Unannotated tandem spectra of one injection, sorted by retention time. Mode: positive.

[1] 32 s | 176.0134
(156.9611,100)
(158.0029,91)
(106.9905,84)
(173.0356,67)
(176.0160,67)
(122.0215,65)
(172.9873,60)
(124.9862,58)
(129.0132,40)
(133.9274,33)

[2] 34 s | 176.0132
(176.0112,100)
(156.9612,68)
(106.9952,60)
(150.0134,45)
(129.9801,42)
(115.0373,40)
(151.9841,38)
(170.9647,35)
(124.9983,34)
(133.9302,32)

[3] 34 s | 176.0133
(158.0038,100)
(152.0095,50)
(166.9899,39)
(156.9611,36)
(176.0153,34)
(150.0161,31)
(138.9667,25)
(159.0056,24)
(128.9448,19)
(124.9999,16)

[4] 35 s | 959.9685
(959.9651,100)
(922.0150,34)
(677.9976,21)
(451.5088,10)
(799.4261,10)
(247.9377,10)
(726.2954,9)
(745.5643,9)
(787.9539,9)
(698.7405,9)

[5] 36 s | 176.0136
(122.0179,100)
(144.0414,55)
(173.0375,55)
(125.0048,49)
(156.9631,49)
(116.9795,47)
(130.9994,47)
(124.9919,32)
(171.0238,28)

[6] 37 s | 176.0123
(176.0084,100)
(158.0066,92)
(160.0805,50)
(172.9573,50)
(156.9727,48)
(172.0458,47)
(124.9998,43)
(100.0514,42)
(106.9913,35)
(158.0956,33)

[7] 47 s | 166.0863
(120.0824,100)
(84.9603,57)
(166.0828,55)
(162.0067,23)
(143.9963,18)
(121.0835,10)
(152.8677,9)
(124.0839,8)
(131.0468,8)
(132.0511,7)

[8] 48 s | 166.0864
(166.0842,100)
(143.9965,98)
(84.9603,81)
(120.0799,61)
(125.9863,61)
(162.0050,25)
(121.0842,16)
(102.9710,14)
(117.0012,10)
(93.0683,9)

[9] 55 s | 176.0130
(84.9600,100)
(158.9680,68)
(157.9806,61)
(150.0146,60)
(156.9805,53)
(147.0403,46)
(158.0025,37)
(113.9628,35)
(130.0085,30)
(103.9780,28)

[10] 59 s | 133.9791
(133.9786,100)
(97.0122,41)
(124.9724,39)
(97.9897,32)
(116.9317,19)

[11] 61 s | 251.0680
(251.0710,100)
(234.9537,38)
(216.9380,12)
(221.0561,9)
(170.9590,7)
(205.9413,7)
(194.9445,6)
(226.9193,6)
(232.1371,5)
(208.0735,5)

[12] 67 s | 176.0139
(158.0045,100)
(158.9626,43)
(167.0250,36)
(172.9756,36)
(110.9516,35)
(156.9568,32)
(153.0024,25)
(166.9861,24)
(125.0018,23)
(148.9815,23)

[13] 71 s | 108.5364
(86.0092,100)
(99.0119,80)
(87.0044,77)
(103.9950,55)

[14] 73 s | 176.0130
(125.0016,100)
(176.0131,85)
(158.0029,80)
(152.9991,51)
(126.9936,48)
(166.9877,46)
(84.9624,43)
(150.0213,38)
(156.9599,33)
(167.0345,29)

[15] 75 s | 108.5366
(87.0056,100)
(96.0095,64)
(84.9624,51)
(99.0136,47)
(85.1199,19)

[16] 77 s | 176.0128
(166.9945,100)
(176.0102,97)
(168.0158,82)
(170.0432,74)
(152.9506,71)
(118.9342,68)
(148.9802,68)
(171.9642,56)
(156.9631,53)
(157.9985,50)

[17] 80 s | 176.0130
(158.0029,100)
(106.9813,82)
(167.0233,78)
(147.0448,76)
(176.0095,58)
(131.0000,56)
(155.0438,53)
(152.9494,51)
(132.0054,49)
(152.9950,49)

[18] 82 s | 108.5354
(87.0032,100)
(96.0095,51)
(105.0400,48)
(95.0097,42)

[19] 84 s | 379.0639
(379.0622,100)
(220.1162,41)
(233.0305,24)
(147.0443,17)
(169.0300,10)
(362.2591,9)
(120.0571,8)
(165.0576,8)
(328.3644,8)
(199.0660,7)

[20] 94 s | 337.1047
(337.1031,100)
(276.9083,16)
(147.0439,10)
(296.0265,10)
(320.0912,8)
(197.0882,8)
(259.0291,7)
(247.0616,7)
(314.0190,7)
(291.0594,6)

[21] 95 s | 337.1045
(337.1021,100)
(294.9162,13)
(300.1720,7)
(312.9258,6)
(172.8858,6)
(313.9202,5)
(163.0362,5)
(209.0372,5)
(295.2199,5)
(187.0270,5)

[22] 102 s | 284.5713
(163.0378,100)
(273.0612,36)
(237.0231,32)
(191.0278,15)
(97.0266,13)
(201.0018,12)
(180.9667,10)
(245.0695,10)
(227.0651,9)
(262.0470,9)

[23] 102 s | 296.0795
(163.0378,100)
(273.0620,87)
(105.0314,56)
(237.0280,32)
(164.0467,21)
(112.9899,16)
(285.0655,11)
(123.0439,11)
(175.0368,11)
(219.0207,11)

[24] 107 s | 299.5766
(279.0616,100)
(193.0489,49)
(288.0736,20)
(270.0554,17)
(144.9584,10)
(297.0751,10)
(271.0803,9)
(208.0425,8)
(97.0268,8)
(231.0031,8)

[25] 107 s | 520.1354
(520.1343,100)
(193.0494,87)
(355.0995,27)
(331.0981,20)
(194.0528,12)
(215.0303,7)
(411.0613,7)
(85.0286,7)
(129.0538,6)
(219.0177,6)

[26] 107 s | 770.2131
(520.1359,100)
(770.2115,40)
(520.6384,39)
(193.0499,33)
(523.1437,17)
(521.1408,15)
(424.1156,7)
(524.1523,6)
(237.0291,6)
(521.6362,6)

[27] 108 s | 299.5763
(279.0619,100)
(193.0500,81)
(288.0655,36)
(237.0285,29)
(289.0112,22)
(105.0317,19)
(201.0075,18)
(215.0338,15)
(236.0174,15)
(282.9904,15)

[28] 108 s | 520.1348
(193.0496,100)
(520.1373,71)
(215.0306,26)
(331.0997,20)
(355.1043,19)
(237.0282,11)
(194.0534,9)
(288.0640,7)
(85.0295,7)
(129.0581,6)

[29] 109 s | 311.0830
(279.0609,100)
(105.0339,45)
(193.0486,43)
(288.0710,30)
(280.0686,25)
(297.0779,16)
(129.0557,12)
(219.0175,9)
(237.0279,9)
(251.0653,9)

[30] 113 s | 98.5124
(96.0095,100)
(87.0048,55)
(89.9658,20)

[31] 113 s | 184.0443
(159.9681,100)
(141.9596,80)
(131.9744,51)
(97.9695,49)
(113.9630,36)
(179.0423,29)
(142.9850,27)
(170.0437,26)
(133.9668,17)
(161.9995,16)

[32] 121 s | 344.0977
(134.0605,100)
(344.0953,19)
(248.9424,13)
(294.1607,10)
(247.0454,8)
(326.0782,8)
(269.9166,7)
(301.0703,7)
(233.9830,7)
(243.1717,7)

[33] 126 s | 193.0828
(193.0834,100)
(170.0428,11)
(182.0443,9)
(189.0689,6)
(161.0685,6)
(184.0535,5)
(135.0421,5)
(171.0403,5)
(119.0458,4)
(161.0402,4)

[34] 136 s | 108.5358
(87.0047,100)
(96.0083,96)
(98.0119,54)
(95.0116,20)

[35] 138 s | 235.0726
(203.0709,100)
(235.0741,85)
(230.0969,76)
(186.1026,60)
(185.1030,43)
(85.0281,33)
(175.0379,27)
(127.0306,26)
(187.0286,26)
(187.0900,24)

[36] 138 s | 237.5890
(203.0710,100)
(230.0933,27)
(127.0322,27)
(186.1035,20)
(187.0927,12)
(201.9419,10)
(121.0291,9)
(169.9440,9)
(175.0339,8)
(212.9637,8)

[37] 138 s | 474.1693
(430.1798,100)
(474.1661,96)
(185.1002,57)
(127.0325,35)
(203.0708,29)
(431.1992,18)
(187.0915,14)
(387.4559,13)
(432.1937,13)
(126.0243,11)

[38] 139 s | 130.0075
(130.0046,100)
(97.0076,51)
(84.9575,29)
(78.9913,28)
(112.0235,24)
(84.0803,20)

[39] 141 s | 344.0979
(134.0598,100)
(344.0995,26)
(135.0619,11)
(326.0834,5)
(243.1708,4)

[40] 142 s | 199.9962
(199.9992,100)
(176.9782,30)
(158.0028,22)
(175.9756,17)
(176.0432,13)
(148.0921,12)
(164.0302,12)
(174.9695,11)
(153.0944,10)
(135.9632,10)

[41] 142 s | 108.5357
(98.5127,100)
(87.0056,10)
(97.5147,9)
(96.0095,5)
(89.5002,4)

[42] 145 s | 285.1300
(285.1296,100)
(238.1038,11)
(240.0408,11)
(244.9079,10)
(144.9509,10)
(172.9700,9)
(255.0582,8)
(272.0397,8)
(274.7088,8)
(246.1170,8)

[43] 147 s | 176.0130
(94.8584,100)
(143.0893,100)
(156.9581,88)
(162.0441,88)
(176.0133,81)
(164.0422,77)
(99.9844,73)
(131.0612,73)
(132.0518,69)
(147.0361,69)

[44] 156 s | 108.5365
(98.5120,100)
(96.0101,23)
(97.5157,18)
(99.0115,8)
(87.0065,8)

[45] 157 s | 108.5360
(87.0032,100)
(105.0123,52)
(96.0106,40)
(100.0250,34)

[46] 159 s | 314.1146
(149.0603,100)
(297.1391,25)
(177.0416,16)
(173.1370,13)
(302.9881,13)
(139.0421,12)
(247.1113,12)
(255.1227,12)
(273.0663,12)
(233.1775,12)

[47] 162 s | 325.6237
(273.0885,100)
(282.0974,63)
(281.1874,51)
(227.0784,49)
(220.0787,45)
(257.1098,45)
(261.0936,42)
(198.0803,41)
(264.0848,37)
(271.0976,37)

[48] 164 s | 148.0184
(148.0184,100)
(124.0500,36)
(102.0181,28)
(102.9713,27)
(143.9810,27)
(97.0079,23)
(130.0086,23)
(120.0226,14)

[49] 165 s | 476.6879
(476.6881,100)
(444.6892,28)
(445.1891,6)
(130.0641,5)
(388.1703,3)
(229.1092,3)
(445.6976,3)
(268.1027,3)
(361.1665,3)
(381.1651,3)

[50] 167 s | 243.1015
(189.0559,100)
(131.0493,40)
(203.0772,32)
(201.0536,30)
(190.0557,29)
(159.0407,28)
(176.0434,25)
(169.0790,21)
(181.0530,21)
(204.0658,21)

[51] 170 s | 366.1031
(343.0881,100)
(334.0822,93)
(303.0852,68)
(207.0668,56)
(325.0740,55)
(177.0524,34)
(175.0371,26)
(153.0204,21)
(237.0276,20)
(259.0478,16)

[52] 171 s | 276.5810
(265.0820,100)
(207.0619,24)
(234.9535,20)
(252.9605,17)
(237.0284,13)
(203.0270,13)
(256.0632,12)
(222.0496,9)
(257.9684,9)
(219.0159,8)

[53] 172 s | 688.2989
(213.0932,100)
(688.2968,71)
(365.1401,19)
(207.0646,19)
(667.1675,16)
(121.0599,14)
(185.0461,14)
(353.0501,14)
(358.1419,13)
(375.1484,13)

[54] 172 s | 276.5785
(234.9527,100)
(252.9643,62)
(265.0870,62)
(207.0663,31)
(256.0616,30)
(256.0825,22)
(191.0320,21)
(175.0392,20)
(229.9912,17)
(143.0026,15)

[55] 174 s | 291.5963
(280.0885,100)
(281.0908,13)
(237.0281,13)
(272.0575,13)
(97.0300,11)
(251.0640,11)
(207.0631,10)
(110.9753,10)
(98.9737,8)
(269.0699,8)

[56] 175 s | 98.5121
(87.0009,100)

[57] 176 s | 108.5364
(87.0024,100)
(96.0093,52)
(104.0160,22)
(77.9018,13)
(86.0053,12)

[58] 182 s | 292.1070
(292.1066,100)
(157.0761,13)
(175.0522,7)
(251.0659,4)
(252.0684,3)
(183.0070,3)
(209.0340,3)
(210.9172,3)
(188.9667,3)
(278.9321,3)

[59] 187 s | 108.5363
(86.0072,100)
(87.0033,80)
(96.0091,80)
(97.0278,80)
(97.9522,38)

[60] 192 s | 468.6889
(468.6895,100)
(130.0654,20)
(304.0780,8)
(289.0614,7)
(467.1851,5)
(446.1793,5)
(271.0523,4)
(460.1728,4)
(460.6888,4)
(466.1266,3)

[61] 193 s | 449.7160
(288.0880,100)
(273.0667,48)
(447.1577,22)
(229.0887,15)
(400.1874,13)
(400.6859,13)
(385.6938,11)
(414.1862,11)
(241.1081,11)
(274.0804,10)

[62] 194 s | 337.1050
(337.1022,100)
(330.9275,5)
(300.0800,4)
(299.0620,4)
(273.0322,4)
(177.0544,3)
(215.0766,3)
(314.0581,3)
(239.0607,3)
(240.0961,3)

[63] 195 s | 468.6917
(468.6944,100)
(130.0630,20)
(460.1842,20)
(246.0995,15)
(369.2061,11)
(304.0820,11)
(361.6943,11)
(454.6895,11)
(151.9784,10)
(348.8253,10)

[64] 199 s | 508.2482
(508.2482,100)
(130.0642,23)
(281.0796,13)
(296.1555,13)
(110.0718,10)
(195.0908,9)
(451.7253,7)
(486.9683,7)
(289.0588,7)
(301.8778,7)

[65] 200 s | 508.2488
(508.2488,100)
(281.0787,28)
(245.0865,27)
(159.0915,19)
(264.0957,18)
(121.0681,15)
(289.0492,15)
(340.9098,14)
(207.0693,13)
(130.0660,13)

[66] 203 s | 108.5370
(98.5123,100)
(94.9887,11)

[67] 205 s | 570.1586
(404.0934,100)
(226.0508,49)
(552.1436,49)
(147.0435,43)
(405.0986,22)
(275.0521,20)
(177.0313,19)
(131.0456,15)
(553.1404,14)
(159.0437,9)

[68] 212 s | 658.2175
(635.2007,100)
(485.1823,85)
(467.1745,69)
(589.1996,56)
(636.2203,51)
(590.2001,44)
(337.1051,41)
(636.1802,41)
(545.2071,37)
(423.1789,34)

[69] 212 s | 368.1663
(368.1690,100)
(298.1541,18)
(274.1188,15)
(325.1074,15)
(228.9657,15)
(261.0775,15)
(266.9644,15)
(279.1073,13)
(201.0942,13)
(228.0371,13)

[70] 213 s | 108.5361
(87.0046,100)
(98.0153,56)
(105.0165,24)
(96.0067,16)

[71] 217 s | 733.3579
(692.3368,100)
(714.3813,89)
(376.6685,81)
(733.3532,68)
(354.6562,51)
(377.1734,43)
(708.3689,36)
(693.3441,35)
(518.2593,27)
(715.3882,22)

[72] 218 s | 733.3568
(692.3397,100)
(714.3812,78)
(376.6686,70)
(354.6543,36)
(715.3827,36)
(693.3420,33)
(664.3368,32)
(733.3577,27)
(665.3456,27)
(500.2502,19)

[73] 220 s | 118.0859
(118.0850,100)
(105.0168,12)

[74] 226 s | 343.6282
(250.1037,100)
(259.1107,62)
(220.0950,54)
(263.0918,51)
(229.1028,47)
(272.0985,43)
(98.9760,38)
(289.1247,36)
(219.1164,35)
(270.1059,32)

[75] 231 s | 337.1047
(337.1026,100)
(308.9086,15)
(268.0648,10)
(312.9409,8)
(229.0936,7)
(312.9045,7)
(309.8866,7)
(245.1202,6)
(316.9213,6)
(245.0890,6)

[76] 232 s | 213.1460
(213.1451,100)
(172.9685,16)
(133.9814,15)
(180.0227,13)
(169.0314,13)
(125.9871,9)
(171.0518,9)
(182.0752,8)
(143.9997,8)
(188.9880,8)

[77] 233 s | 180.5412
(169.0328,100)
(178.0387,66)
(84.9637,19)
(157.0353,16)
(161.0161,13)
(176.9832,13)
(97.9691,10)
(112.9517,9)
(176.0439,8)
(168.0465,8)

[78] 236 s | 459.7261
(459.7266,100)
(318.1508,10)
(185.0953,9)
(408.8369,8)
(160.0712,7)
(410.2056,7)
(360.6720,7)
(355.6877,7)
(340.0660,6)
(229.0885,6)

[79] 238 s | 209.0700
(209.0702,100)
(184.9686,60)
(175.0404,52)
(189.0549,39)
(116.0025,34)
(200.0722,33)
(84.9584,30)
(201.0544,29)
(98.9907,27)
(159.0510,27)

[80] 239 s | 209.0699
(209.0693,100)
(184.9688,76)
(143.9945,67)
(125.9887,46)
(186.0526,46)
(84.9584,45)
(189.0524,38)
(146.9908,30)
(167.0173,29)
(150.0283,28)

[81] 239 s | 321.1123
(243.0990,100)
(283.0935,38)
(261.1105,37)
(307.0986,31)
(314.9253,11)
(225.0807,10)
(281.0776,10)
(244.1055,10)
(301.0976,9)
(159.0442,9)

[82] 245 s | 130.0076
(130.0071,100)
(88.9562,97)
(128.0154,93)
(119.0132,83)
(127.0177,77)
(97.0079,73)
(120.0248,37)

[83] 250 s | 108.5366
(96.0072,100)
(87.0049,79)
(97.0312,40)
(86.0043,35)

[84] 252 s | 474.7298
(474.7310,100)
(472.2263,45)
(473.2292,14)
(228.0899,8)
(459.7232,8)
(207.0680,7)
(460.2204,7)
(461.2310,7)
(460.7337,6)
(452.8540,6)

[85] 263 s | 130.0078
(125.0066,100)
(118.0073,95)
(84.9625,91)
(84.0104,82)
(97.1290,59)
(102.0030,57)
(78.9994,52)
(113.9676,52)
(93.9124,50)
(124.9744,48)

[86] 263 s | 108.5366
(98.5101,100)
(87.0050,25)
(106.5221,11)
(97.5156,10)
(98.4772,10)
(96.0079,4)

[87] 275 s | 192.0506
(169.0322,100)
(178.0396,93)
(187.0399,24)
(141.0389,22)
(190.0472,14)
(178.2094,11)
(129.0193,11)
(172.0338,10)
(182.9522,10)
(192.0518,10)

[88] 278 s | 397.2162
(303.1374,100)
(173.0956,33)
(397.2159,29)
(155.0835,18)
(265.1575,17)
(304.1408,16)
(199.1127,13)
(158.0721,10)
(237.1288,10)
(197.0981,10)

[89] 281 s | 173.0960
(173.0951,100)
(150.0130,94)
(155.0815,34)
(143.0840,20)
(158.0750,20)
(133.9832,17)
(130.0079,16)
(148.0170,14)
(162.0539,14)
(104.0074,14)

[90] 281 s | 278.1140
(278.1107,100)
(166.0495,68)
(236.9524,25)
(123.0417,20)
(121.0262,18)
(137.0628,12)
(213.9206,9)
(204.9190,9)
(247.9254,8)
(259.9612,7)

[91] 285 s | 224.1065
(105.0343,100)
(205.1954,68)
(149.1323,15)
(199.9959,13)
(159.9742,11)
(106.0354,10)
(158.9689,6)
(95.0483,6)
(127.1149,6)
(203.0632,6)

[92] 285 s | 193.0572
(179.0458,100)
(170.0421,77)
(161.0385,53)
(135.0339,22)
(134.0188,17)
(133.0369,16)
(149.9177,16)
(139.0534,15)
(191.0251,15)
(156.0442,14)

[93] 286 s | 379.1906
(159.0078,100)
(379.1930,51)
(171.0452,13)
(358.4398,13)
(95.0105,13)
(207.0510,11)
(272.0711,10)
(356.9506,10)
(105.0319,9)
(241.0070,9)

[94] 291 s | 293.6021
(282.0941,100)
(251.0650,25)
(290.0810,25)
(216.0946,22)
(115.0115,21)
(281.1140,18)
(220.1042,17)
(263.8722,17)
(110.9814,17)
(215.0728,16)

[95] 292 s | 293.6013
(282.0952,100)
(214.0791,24)
(95.0143,18)
(282.0551,15)
(161.0581,14)
(161.0956,14)
(269.1074,11)
(224.1050,10)
(291.0985,10)
(142.9698,10)

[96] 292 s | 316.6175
(282.0938,100)
(294.1030,16)
(291.0994,9)
(273.0872,7)
(285.0985,7)
(149.0590,7)
(268.0912,6)
(260.1003,6)
(207.0845,5)
(237.0895,5)

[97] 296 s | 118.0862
(118.0844,100)
(115.5015,21)
(105.5228,11)
(115.5438,9)
(106.9701,8)

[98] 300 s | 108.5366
(87.0043,100)
(97.0301,63)
(80.9915,53)
(78.0407,41)

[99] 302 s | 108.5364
(96.0105,100)
(87.0043,89)
(98.0923,53)
(98.9852,28)
(107.0218,26)

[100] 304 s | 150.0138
(150.0123,100)
(122.0203,29)
(89.9399,11)

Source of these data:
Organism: Citrus sinensis
Instrument: maXis 4G
Preparation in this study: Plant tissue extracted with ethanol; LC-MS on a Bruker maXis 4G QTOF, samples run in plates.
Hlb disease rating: 3
Strain: Parson Brown
Material: Roots
Health: Sick
Genotype: rootstock: Sour Orange
Study: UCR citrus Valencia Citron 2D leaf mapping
